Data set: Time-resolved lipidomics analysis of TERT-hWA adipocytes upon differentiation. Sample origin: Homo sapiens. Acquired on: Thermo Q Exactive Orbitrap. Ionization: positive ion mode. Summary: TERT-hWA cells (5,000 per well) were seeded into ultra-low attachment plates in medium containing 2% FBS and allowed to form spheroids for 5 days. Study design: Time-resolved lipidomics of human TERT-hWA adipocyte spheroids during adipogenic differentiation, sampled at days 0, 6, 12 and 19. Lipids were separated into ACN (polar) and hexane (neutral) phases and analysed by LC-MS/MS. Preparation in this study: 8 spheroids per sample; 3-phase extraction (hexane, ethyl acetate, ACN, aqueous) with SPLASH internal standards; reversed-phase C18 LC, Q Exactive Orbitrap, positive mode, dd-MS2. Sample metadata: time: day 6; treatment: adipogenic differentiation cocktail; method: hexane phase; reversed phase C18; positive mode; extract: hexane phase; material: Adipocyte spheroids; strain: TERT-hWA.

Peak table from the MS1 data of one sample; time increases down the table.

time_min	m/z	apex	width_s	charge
22.40	453.3986	9.1e4	889	-
22.40	536.8037	8.6e4	241	-
22.40	283.2264	7.5e4	686	-
22.40	391.2582	7.2e4	16	-
22.40	752.7917	6.7e4	314	-
22.40	422.2904	6.6e4	641	-
22.40	330.3007	6.0e4	67	-
22.40	631.8101	6.0e4	292	-
22.40	504.8475	5.6e4	21	-
22.40	291.8719	5.3e4	27	-
22.44	437.8759	1.9e5	407	-
22.44	583.8798	1.9e5	666	-
22.44	314.2693	1.8e5	886	-
22.44	344.1048	9.6e4	1015	-
22.44	306.2428	9.0e4	967	-
22.44	516.4269	8.8e4	51	-
22.44	468.8157	8.7e4	708	-
22.44	298.2459	7.3e4	24	-
22.44	271.2272	6.5e4	471	-
22.44	278.1318	5.7e4	37	-
22.44	736.5442	4.4e4	35	-
22.48	614.4847	1.7e5	1151	-
22.48	268.2122	1.5e5	696	-
22.48	558.8579	1.3e5	330	-
22.48	281.2477	1.2e5	876	-
22.48	298.3472	1.1e5	1248	-
22.48	439.8726	6.5e4	292	-
22.48	326.3421	6.0e4	29	-
22.48	321.2058	5.9e4	102	-
22.48	267.2321	5.3e4	169	-
22.53	944.8642	1.5e5	16	1
22.53	383.3314	1.2e5	70	-
22.53	818.7819	6.9e4	356	-
22.53	362.7596	5.7e4	100	-
22.57	319.2248	1.6e5	732	-
22.57	505.8639	1.4e5	380	-
22.57	395.3566	1.3e5	1042	-
22.57	315.1498	5.3e4	16	-
22.57	335.2559	4.6e4	16	-
22.62	478.8446	2.3e5	396	-
22.62	899.7477	1.8e5	19	1
22.66	464.2932	5.2e4	27	-
22.71	961.8223	8.0e4	13	-
22.71	385.1545	4.8e4	21	-
22.71	974.8144	4.2e4	21	-
22.75	414.1838	6.8e4	272	-
22.75	358.2511	6.3e4	177	-
22.75	924.8086	6.0e4	13	-
22.75	862.8245	5.0e4	11	-
22.79	918.8496	1.5e5	43	1
22.79	577.5396	8.3e4	283	-
22.79	372.0665	7.5e4	264	-
22.79	356.3892	4.1e4	38	-
22.84	480.1585	4.5e4	21	-
22.88	430.2444	9.8e4	259	-
22.88	923.8071	8.8e4	21	-
22.88	873.7324	7.9e4	13	-
22.93	984.8971	1.6e5	24	1
22.93	322.1866	6.7e4	434	-
22.97	979.8112	6.6e4	16	-
23.02	989.8527	8.0e4	19	1
23.02	866.8198	5.5e4	35	-
23.02	434.7812	4.9e4	27	-
23.02	588.5532	4.2e4	35	-
23.06	892.8337	1.1e5	43	1
23.06	898.7934	5.8e4	40	-
23.06	316.2124	4.3e4	62	-
23.11	351.0998	1.4e5	251	-
23.11	897.7897	5.8e4	27	-
23.11	326.3423	4.9e4	16	-
23.11	379.2530	3.8e4	27	-
23.15	570.4374	1.8e5	267	1
23.15	402.3584	5.0e4	27	-
23.15	602.8513	4.6e4	19	-
23.15	372.1365	4.1e4	22	-
23.15	278.2695	4.1e4	35	-
23.20	310.9134	5.5e4	156	-
23.24	953.7941	6.6e4	16	-
23.24	325.2211	6.2e4	214	-
23.24	368.2922	5.7e4	129	-
23.24	335.2563	4.6e4	16	-
23.24	485.3600	4.5e4	22	-
23.29	389.2545	6.2e4	32	-
23.29	454.2937	5.0e4	78	-
23.29	306.9438	4.1e4	35	-
23.33	604.7909	6.3e4	251	-
23.33	507.8607	4.5e4	22	-
23.38	369.2980	5.2e4	33	-
23.42	374.0635	8.1e4	206	-
23.42	352.2341	4.6e4	19	-
23.42	886.7687	4.5e4	16	-
23.47	429.3197	6.3e4	241	-
23.47	736.5447	4.9e4	32	-
23.47	413.3236	4.3e4	16	-
23.47	315.1500	4.2e4	35	-
23.51	322.2230	4.1e4	16	-
23.56	911.8054	2.1e5	19	1
23.56	256.0797	4.7e4	65	-
23.56	701.2560	4.2e4	41	-
23.56	300.2539	4.0e4	41	-
23.60	514.8764	4.2e4	38	-
23.60	762.8210	3.9e4	30	-
23.65	434.7810	5.3e4	57	-
23.65	326.3422	4.1e4	19	-
23.65	385.2925	4.0e4	30	-
23.65	384.3477	3.8e4	22	-
23.74	327.1785	4.6e4	24	-
23.78	991.8678	1.2e5	19	1
23.78	298.2461	4.7e4	67	-
23.78	311.2204	4.4e4	19	-
23.83	986.9127	2.4e5	19	1
23.83	278.2695	4.5e4	22	-
23.87	880.8338	2.3e5	19	1
23.87	885.7894	1.1e5	16	-
23.87	260.1497	4.2e4	24	-
23.87	567.8931	4.0e4	35	-
23.92	773.2759	5.2e4	150	-
23.92	378.2130	4.8e4	54	-
23.92	297.1315	4.2e4	21	-
23.96	420.9687	6.9e4	385	-
23.96	276.2175	4.9e4	22	-
23.96	585.3765	4.2e4	73	-
23.96	322.2229	4.1e4	24	-
24.01	680.8677	4.4e4	11	-
24.01	323.1471	4.4e4	95	-
24.01	567.5744	4.1e4	62	-
24.01	284.2223	4.0e4	19	-
24.01	305.2455	4.0e4	72	-
24.06	277.1781	4.9e4	158	-
24.06	670.8385	3.4e4	19	-
24.10	385.1543	4.9e4	158	-
24.10	281.1365	4.2e4	14	-
24.14	349.2371	4.3e4	94	-
24.19	960.8969	2.7e5	27	1
24.19	965.8519	1.4e5	27	1
24.19	462.1474	7.9e4	169	-
24.19	406.7864	5.3e4	48	-
24.19	701.2559	5.2e4	30	-
24.19	519.3609	4.2e4	19	-
24.19	568.3253	4.0e4	16	-
24.23	332.3316	5.2e4	116	-
24.23	754.3384	4.6e4	24	-
24.28	672.7784	5.1e4	57	-
24.28	309.1316	4.2e4	38	-
24.28	588.5539	4.1e4	29	-
24.32	406.2808	4.0e4	24	-
24.37	410.9400	4.0e4	19	-
24.41	939.8371	5.6e4	13	-
24.41	457.3508	3.8e4	43	-
24.46	934.8812	9.8e4	21	1
24.46	810.7531	5.0e4	46	-
24.50	478.9276	4.2e4	46	-
24.50	361.8565	3.9e4	35	-
24.55	465.3778	6.6e4	600	-
24.55	464.2931	4.8e4	48	-
24.55	368.2649	4.6e4	111	-
24.55	311.2203	4.0e4	32	-
24.55	276.1196	3.8e4	29	-
24.59	304.1758	4.2e4	48	-
24.59	363.3112	3.7e4	19	-
24.63	422.3269	1.0e5	608	-
24.63	283.1757	4.8e4	113	-
24.63	409.9188	4.2e4	24	-
24.63	329.2305	4.1e4	21	-
24.63	290.1603	3.6e4	21	-
24.68	359.2054	4.2e4	66	-
24.68	266.1967	4.0e4	21	-
24.68	277.2159	3.8e4	21	-
24.73	406.7863	4.8e4	13	-
24.73	274.1887	4.8e4	59	-
24.77	488.9565	5.9e4	246	-
24.77	309.1679	5.1e4	207	-
24.77	556.9445	3.9e4	21	-
24.81	612.8796	7.2e4	243	-
24.81	402.3584	5.1e4	56	-
24.81	488.3955	4.3e4	64	-
24.81	385.2921	3.8e4	43	-
24.86	908.8658	8.4e4	35	-
24.86	338.3421	4.2e4	32	-
24.90	672.7785	4.4e4	21	-
24.95	311.2949	4.4e4	24	-
24.95	497.8317	4.2e4	59	-
24.99	330.1703	4.8e4	110	-
24.99	507.8602	4.2e4	125	-
24.99	300.2538	3.6e4	21	-
25.03	988.9285	1.5e5	19	1
25.03	993.8842	9.1e4	19	1
25.03	352.2340	5.1e4	88	-
25.03	362.2166	4.5e4	24	-
25.03	332.3315	4.4e4	37	-
25.08	385.2355	5.8e4	299	-
25.08	377.2690	4.4e4	19	-
25.08	672.5260	4.0e4	21	-
25.12	271.0332	7.1e4	243	-
25.12	670.8384	4.9e4	114	-
25.12	702.5372	4.4e4	45	-
25.17	278.2694	5.7e4	162	-
25.17	485.3600	5.2e4	16	-
25.17	810.7518	3.9e4	29	-
25.17	601.4722	3.8e4	45	-
25.21	504.8486	5.8e4	209	-
25.26	962.9124	8.4e4	13	1
25.26	357.9193	4.4e4	11	-
25.26	317.1361	4.3e4	59	-
25.26	464.2931	4.1e4	21	-
25.30	432.2814	4.4e4	104	-
25.30	315.1499	4.1e4	50	-
25.30	307.1895	4.1e4	21	-
25.34	305.2455	4.8e4	26	-
25.34	548.3762	4.1e4	24	-
25.39	339.1420	4.5e4	96	-
25.39	363.3111	4.2e4	29	-
25.39	832.2417	4.1e4	48	-
25.43	277.9107	5.0e4	85	-
25.43	259.2056	4.1e4	13	-
25.43	399.3473	3.7e4	29	-
25.48	356.3892	4.7e4	96	-
25.52	258.1705	5.8e4	221	-
25.52	368.4256	5.4e4	146	-
25.52	304.3003	4.8e4	190	-
25.52	267.2687	4.4e4	26	-
25.52	297.1687	3.9e4	19	-
25.56	281.2110	4.4e4	13	-
25.56	260.1496	4.1e4	42	-
25.61	406.7863	4.7e4	42	-
25.61	317.1943	4.7e4	117	-
25.65	257.1843	4.0e4	29	-
25.65	290.1603	3.9e4	24	-
25.70	810.7531	4.9e4	21	-
25.70	295.1158	4.6e4	107	-
25.70	702.5379	4.3e4	32	-
25.74	316.2122	5.1e4	64	-
25.74	408.3327	4.1e4	13	-
25.74	832.2421	4.0e4	16	-
25.79	263.9357	5.3e4	53	-
25.79	585.3763	4.2e4	34	-
25.83	672.7779	4.9e4	21	-
25.83	291.1944	4.4e4	19	-
25.83	371.1017	4.0e4	19	-
25.83	410.9403	4.0e4	37	-
25.83	300.2538	3.9e4	19	-
25.87	497.3984	4.2e4	24	-
25.92	371.8852	6.1e4	249	-
25.96	323.1471	5.4e4	87	-
25.96	406.7862	5.3e4	11	-
25.96	454.2935	4.4e4	85	-
25.96	672.5261	4.2e4	32	-
26.01	256.0797	5.3e4	16	-
26.01	583.3785	5.0e4	24	-
26.01	369.1890	4.3e4	19	-
26.01	300.2172	4.3e4	48	-
26.01	295.2634	3.8e4	26	-
26.05	284.2224	5.0e4	61	-
26.05	497.8316	4.9e4	77	-
26.05	385.2925	4.9e4	19	-
26.05	289.1417	3.9e4	24	-
26.14	307.1896	4.1e4	45	-
26.14	293.1364	4.1e4	24	-
26.14	409.9186	4.1e4	29	-
26.18	256.1759	6.9e4	616	-
26.18	339.1420	4.9e4	37	-
26.18	568.3256	4.7e4	24	-
26.27	602.8509	7.4e4	234	-
26.27	257.2115	5.1e4	16	-
26.27	297.1686	4.5e4	24	-
26.27	493.8946	4.4e4	32	-
26.31	377.2690	4.6e4	11	-
26.31	257.1751	4.6e4	88	-
26.31	832.2417	4.2e4	16	-
26.31	810.7535	4.0e4	16	-
26.36	315.1499	5.0e4	21	-
26.36	553.1986	4.9e4	119	-
26.40	478.9274	4.8e4	27	-
26.40	328.2485	4.8e4	21	-
26.40	680.8674	4.7e4	141	-
26.45	269.0747	5.6e4	404	-
26.45	291.1571	5.1e4	24	-
26.45	281.2110	4.9e4	29	-
26.49	280.1757	4.3e4	16	-
26.49	305.1723	3.9e4	24	-
26.49	385.2922	3.8e4	13	-
26.54	317.1943	4.1e4	16	-
26.54	361.8564	4.0e4	24	-
26.58	309.1314	4.7e4	40	-
26.58	356.3891	4.5e4	88	-
26.58	317.1362	4.2e4	85	-
26.58	702.5372	4.2e4	35	-
26.63	513.3717	8.9e4	590	-
26.63	736.5442	5.2e4	165	-
26.67	339.1420	4.8e4	35	-
26.67	527.8671	4.5e4	45	-
26.72	288.1808	7.0e4	541	-
26.72	583.3785	6.1e4	19	-
26.76	352.2339	5.9e4	318	-
26.76	297.2793	5.3e4	48	-
26.76	335.2562	4.8e4	207	-
26.76	363.3110	4.6e4	45	-
26.76	529.4625	4.4e4	13	-
26.76	383.3315	4.1e4	32	-
26.76	341.0941	4.1e4	29	-
26.76	277.2158	4.1e4	21	-
26.80	296.2073	9.8e4	1066	-
26.80	594.6026	7.3e4	588	-
26.85	562.5208	7.9e4	585	-
26.85	317.3055	6.6e4	592	-
26.85	773.2759	5.4e4	111	1
26.85	325.1993	5.2e4	288	-
26.85	832.2419	5.2e4	82	-
26.85	289.1779	5.0e4	189	-
26.85	701.2557	4.7e4	149	-
26.85	310.2006	4.5e4	37	-
26.89	267.2686	5.1e4	24	-
26.89	332.3316	4.5e4	125	-
26.89	399.3476	4.3e4	56	-
26.94	380.2800	1.4e5	606	-
26.94	253.1801	1.4e5	951	-
26.94	263.0819	8.0e4	536	-
26.94	321.2408	7.4e4	598	-
26.94	389.2546	5.7e4	26	-
26.98	399.2300	2.5e5	886	1
26.98	251.0005	1.6e5	611	-
26.98	265.2166	1.5e5	730	-
26.98	488.3956	6.3e4	225	-
26.98	419.3524	5.6e4	217	-
26.98	276.2619	5.3e4	16	-
27.03	378.2492	2.7e5	881	1
27.03	537.1672	2.0e5	840	-
27.03	531.4783	1.1e5	281	-
27.03	285.9649	8.1e4	410	-
27.03	476.4191	7.3e4	458	-
27.03	462.1473	7.2e4	173	-
27.03	493.4452	7.2e4	289	-
27.03	390.8562	5.6e4	214	-
27.03	649.4667	4.7e4	21	-
27.03	369.2977	3.8e4	34	-
27.07	255.1595	1.9e5	792	-
27.07	333.3001	8.6e4	1068	-
27.07	384.3474	5.5e4	363	-
27.07	377.2692	5.1e4	77	-
27.07	320.2072	5.0e4	42	-
27.07	334.7299	5.0e4	29	-
27.07	285.1692	4.5e4	24	-
27.07	293.1364	4.4e4	24	-
27.11	253.2165	7.9e4	918	-
27.11	519.3608	7.0e4	270	-
27.11	311.2205	5.8e4	148	-
27.11	538.1454	4.6e4	37	-
27.11	300.2538	4.4e4	29	-
27.16	351.9124	2.1e5	169	-
27.16	546.3437	1.6e5	751	-
27.16	389.3465	7.2e4	535	-
27.16	334.4793	6.4e4	45	-
27.16	330.1702	5.9e4	336	-
27.16	539.5428	5.1e4	50	-
27.20	439.3831	1.5e5	1159	-
27.20	347.8905	1.1e5	227	-
27.20	463.1316	5.9e4	501	-
27.20	567.5742	5.9e4	140	-
27.20	338.3420	5.9e4	130	-
27.25	336.5681	8.4e4	273	-
27.25	638.6571	8.1e4	558	-
27.25	263.9356	7.6e4	100	-
27.25	283.8401	7.1e4	116	-
27.25	283.1157	6.8e4	509	-
27.25	266.8500	5.8e4	45	-
27.25	876.8020	5.1e4	40	-
27.25	755.3424	4.3e4	29	-
27.29	291.2533	1.6e5	1015	-
27.29	256.8509	1.5e5	260	-
27.29	265.1803	9.2e4	781	-
27.29	277.1419	8.4e4	571	-
27.29	548.3761	8.2e4	206	-
27.29	278.2694	6.2e4	71	-
27.29	326.3421	5.9e4	422	-
27.29	415.8781	5.8e4	190	-
27.29	371.1016	4.8e4	32	-
27.29	563.8219	4.3e4	21	-
27.29	688.2010	4.0e4	32	-
27.33	380.3376	2.5e5	1173	-
27.33	475.4156	2.3e5	450	-
27.33	275.2586	2.1e5	800	-
27.33	305.2530	1.5e5	487	-
27.33	356.2796	1.3e5	606	-
27.33	445.9712	1.3e5	135	-
27.33	257.1908	1.1e5	625	-
27.33	263.6847	1.1e5	98	-
27.33	644.4954	8.2e4	969	-
27.33	500.2440	7.1e4	267	-
27.33	257.0999	6.9e4	592	-
27.33	304.1759	6.3e4	434	-
27.33	308.2073	6.2e4	566	-
27.33	259.2054	4.6e4	24	-
27.38	262.9130	2.4e5	341	-
27.38	272.1860	1.5e5	878	-
27.38	281.1653	1.1e5	743	-
27.38	291.8718	7.8e4	469	-
27.38	646.4604	7.7e4	606	-
27.38	326.2690	7.4e4	652	-
27.38	754.3386	7.2e4	315	-
27.38	283.1902	7.2e4	595	-
